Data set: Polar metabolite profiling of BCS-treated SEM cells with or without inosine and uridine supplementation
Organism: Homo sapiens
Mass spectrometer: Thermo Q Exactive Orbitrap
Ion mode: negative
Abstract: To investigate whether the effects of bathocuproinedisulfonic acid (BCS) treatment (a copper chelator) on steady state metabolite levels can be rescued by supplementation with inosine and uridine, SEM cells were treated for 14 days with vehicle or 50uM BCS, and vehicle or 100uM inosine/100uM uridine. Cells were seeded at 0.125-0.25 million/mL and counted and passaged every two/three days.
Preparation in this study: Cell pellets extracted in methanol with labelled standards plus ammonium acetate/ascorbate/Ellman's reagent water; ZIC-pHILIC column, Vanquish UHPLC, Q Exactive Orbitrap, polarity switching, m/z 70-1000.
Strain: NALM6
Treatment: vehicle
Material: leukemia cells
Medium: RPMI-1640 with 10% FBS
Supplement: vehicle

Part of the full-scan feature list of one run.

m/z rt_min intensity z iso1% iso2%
127.053 15.51 2.6e4 - - -
155.011 15.51 2.5e4 - - -
246.975 15.51 2.5e4 - - -
272.883 15.53 2.4e5 - - -
394.938 15.53 7.9e4 - - -
274.003 15.53 6.4e4 - - -
282.993 15.53 4.9e4 - - -
395.000 15.53 3.9e4 - - -
487.200 15.53 3.4e4 - - -
77.970 15.53 2.9e4 - - -
258.008 15.53 2.7e4 - - -
123.030 15.53 2.1e4 - - -
206.031 15.55 2.8e4 - - -
341.109 15.55 2.1e4 - - -
337.042 15.57 3.7e4 - - -
197.978 15.57 3.1e4 - - -
259.977 15.57 2.4e4 - - -
80.965 15.59 7.5e5 - - -
779.962 15.59 2.8e5 - - -
790.941 15.59 6.4e4 - - -
247.987 15.59 4.5e4 - - -
801.943 15.59 3.3e4 - - -
782.961 15.59 3.1e4 - - -
244.994 15.59 2.8e4 - - -
174.964 15.59 2.8e4 - - -
360.971 15.59 2.7e4 - - -
205.000 15.59 2.3e4 - - -
389.475 15.61 3.6e5 2 30 -
352.014 15.61 3.9e4 - - -
586.993 15.61 3.5e4 - - -
391.982 15.61 3.3e4 - - -
394.944 15.63 6.2e4 - - -
185.970 15.63 4.6e4 - - -
388.945 15.63 4.0e4 - - -
450.948 15.63 3.6e4 - - -
156.956 15.63 3.2e4 - - -
308.024 15.63 2.6e4 - - -
175.018 15.65 4.4e4 - - -
212.003 15.65 3.5e4 - - -
173.083 15.65 3.1e4 - - -
383.984 15.65 2.3e4 - - -
89.024 15.67 5.3e5 - - -
780.965 15.67 1.2e5 1 66 -
791.945 15.67 3.5e4 - - -
238.892 15.67 2.8e4 - - -
394.986 15.69 6.8e4 - - -
175.034 15.69 4.9e4 - - -
501.216 15.69 3.4e4 - - -
338.974 15.69 2.8e4 - - -
219.042 15.69 2.8e4 - - -
401.036 15.69 2.6e4 - - -
340.955 15.69 2.3e4 - - -
209.010 15.69 2.1e4 - - -
129.021 15.71 1.4e6 - - -
193.025 15.71 3.1e4 - - -
301.020 15.71 2.8e4 - - -
430.864 15.71 2.6e4 - - -
99.009 15.73 4.7e5 - - -
330.980 15.73 3.6e4 - - -
189.042 15.73 2.4e4 - - -
130.052 15.73 2.3e4 - - -
363.977 15.75 3.0e5 1 14 -
390.982 15.75 1.8e5 - - -
276.932 15.75 3.2e4 - - -
241.218 15.75 2.9e4 - - -
287.004 15.75 2.7e4 - - -
143.036 15.75 2.4e4 - - -
166.052 15.75 2.2e4 - - -
80.965 15.77 7.3e5 - - -
405.031 15.77 1.0e5 - - -
336.898 15.77 8.2e4 - - -
350.861 15.77 4.7e4 - - -
293.997 15.77 2.9e4 - - -
80.965 15.81 7.3e5 - - -
138.021 15.81 6.3e5 - - -
309.985 15.81 3.0e4 - - -
124.989 15.81 2.9e4 - - -
150.003 15.81 2.6e4 - - -
83.025 15.81 2.4e4 - - -
335.902 15.81 2.3e4 - - -
151.053 15.81 2.2e4 - - -
482.961 15.81 2.2e4 - - -
175.018 15.84 4.3e4 - - -
108.023 15.84 2.5e4 - - -
259.046 15.84 2.2e4 - - -
406.034 15.84 2.1e4 - - -
340.204 15.86 5.6e4 - - -
216.993 15.88 2.6e4 - - -
127.078 15.88 2.5e4 - - -
297.883 15.88 2.4e4 - - -
332.897 15.88 2.1e4 - - -
230.986 15.90 2.6e4 - - -
458.909 15.90 2.4e4 - - -
194.047 15.90 2.1e4 - - -
207.013 15.92 4.8e4 - - -
353.975 15.92 2.8e4 - - -
127.042 15.92 2.7e4 - - -
155.011 15.92 2.4e4 - - -
352.991 15.92 2.1e4 - - -
151.041 15.96 2.6e4 - - -
